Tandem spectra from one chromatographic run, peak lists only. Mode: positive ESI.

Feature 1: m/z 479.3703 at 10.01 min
peakList <- data.frame(mz = c(121.099, 131.087, 149.023, 162.910, 176.104, 208.056, 219.053, 235.131, 236.057, 237.112, 247.136, 254.249, 273.249, 277.256, 292.117, 366.187, 477.345, 479.366),
  intensity = c(17, 15, 15, 14, 16, 13, 12, 17, 18, 16, 15, 14, 16, 15, 21, 20, 17, 100))

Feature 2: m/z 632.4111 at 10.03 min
peakList <- data.frame(mz = c(139.073, 154.054, 175.216, 191.102, 207.150, 258.131, 268.146, 274.041, 301.138, 358.159, 408.162, 499.327, 520.281, 521.288, 545.378, 629.425, 630.441, 632.410),
  intensity = c(14, 14, 15, 14, 14, 18, 14, 14, 17, 14, 18, 14, 65, 26, 16, 16, 17, 100))

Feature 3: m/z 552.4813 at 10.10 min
peakList <- data.frame(mz = c(89.058, 123.038, 133.085, 179.109, 225.073, 231.096, 254.142, 283.170, 287.141, 376.187, 391.287, 487.564, 489.422, 495.336, 513.486, 535.454, 549.378, 550.626),
  intensity = c(9, 8, 9, 8, 8, 8, 10, 17, 8, 8, 8, 9, 8, 16, 9, 9, 9, 100))

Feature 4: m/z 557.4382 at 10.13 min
peakList <- data.frame(mz = c(124.088, 147.025, 185.095, 185.121, 211.073, 231.100, 236.084, 241.120, 286.178, 365.241, 381.104, 443.242, 448.242, 495.356, 531.961, 555.025, 555.359, 557.438),
  intensity = c(2, 2, 2, 2, 2, 2, 2, 2, 2, 2, 2, 2, 2, 2, 2, 2, 2, 100))

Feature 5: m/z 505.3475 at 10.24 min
peakList <- data.frame(mz = c(82.943, 89.061, 140.083, 184.888, 195.144, 229.105, 254.046, 254.145, 281.095, 393.226, 394.248, 422.978, 445.335, 445.367, 457.276, 503.283, 503.366, 505.347),
  intensity = c(14, 14, 14, 13, 15, 13, 15, 14, 17, 30, 17, 17, 14, 18, 22, 40, 17, 100))

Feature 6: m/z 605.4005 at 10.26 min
peakList <- data.frame(mz = c(123.113, 133.069, 251.093, 276.158, 281.141, 322.163, 323.168, 422.260, 433.253, 434.286, 450.326, 487.379, 493.280, 495.264, 496.279, 547.385, 603.412, 605.404),
  intensity = c(12, 10, 10, 12, 10, 79, 10, 15, 10, 25, 13, 11, 12, 17, 10, 11, 36, 100))

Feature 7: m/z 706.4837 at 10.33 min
peakList <- data.frame(mz = c(140.071, 166.000, 285.835, 306.134, 345.183, 362.200, 379.251, 507.754, 535.315, 563.502, 645.425, 646.454, 663.468, 669.515, 703.521, 704.455, 704.794, 706.483),
  intensity = c(11, 12, 13, 14, 13, 13, 11, 11, 11, 17, 16, 18, 14, 16, 12, 28, 12, 100))

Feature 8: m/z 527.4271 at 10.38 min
peakList <- data.frame(mz = c(139.082, 149.132, 165.923, 181.086, 187.152, 198.973, 236.958, 255.052, 271.317, 283.257, 300.056, 301.087, 343.339, 355.868, 525.405, 525.474, 525.529, 527.427),
  intensity = c(11, 10, 9, 9, 10, 10, 9, 9, 9, 11, 12, 9, 9, 10, 16, 14, 9, 100))

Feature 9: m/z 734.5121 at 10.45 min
peakList <- data.frame(mz = c(185.115, 203.176, 360.213, 400.254, 463.853, 539.867, 561.327, 591.528, 600.482, 604.454, 622.370, 649.444, 670.510, 675.475, 730.521, 731.529, 732.475, 734.514),
  intensity = c(14, 13, 14, 12, 14, 14, 13, 12, 12, 19, 13, 15, 13, 15, 23, 24, 15, 100))

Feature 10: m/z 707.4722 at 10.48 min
peakList <- data.frame(mz = c(130.160, 167.183, 228.139, 233.176, 247.099, 262.147, 265.107, 318.138, 420.326, 548.917, 552.333, 563.502, 646.466, 703.516, 704.486, 704.526, 705.455, 707.472),
  intensity = c(11, 12, 14, 11, 14, 16, 17, 12, 11, 16, 11, 13, 12, 11, 25, 16, 49, 100))

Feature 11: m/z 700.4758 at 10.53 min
peakList <- data.frame(mz = c(195.002, 274.143, 275.138, 276.138, 277.071, 304.147, 320.145, 433.236, 437.255, 459.318, 588.347, 589.380, 590.384, 640.446, 697.511, 698.463, 698.945, 700.477),
  intensity = c(11, 12, 13, 11, 12, 16, 26, 13, 12, 17, 19, 20, 19, 16, 12, 15, 20, 100))

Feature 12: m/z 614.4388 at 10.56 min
peakList <- data.frame(mz = c(123.065, 187.095, 193.087, 212.101, 219.103, 224.143, 265.176, 283.270, 305.136, 310.325, 314.094, 324.799, 348.255, 390.190, 399.291, 502.314, 503.315, 614.439),
  intensity = c(7, 7, 8, 8, 8, 7, 7, 7, 7, 7, 7, 8, 9, 9, 7, 32, 17, 100))

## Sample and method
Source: Pseudomonas aeruginosa
Acquired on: maXis
Preparation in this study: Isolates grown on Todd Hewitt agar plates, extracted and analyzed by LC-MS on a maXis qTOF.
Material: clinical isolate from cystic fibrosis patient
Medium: Todd Hewitt agar
Study: CF Strains Todd Hewitt Agar
Tags: Cystic fibrosis, bacterial isolates
Repository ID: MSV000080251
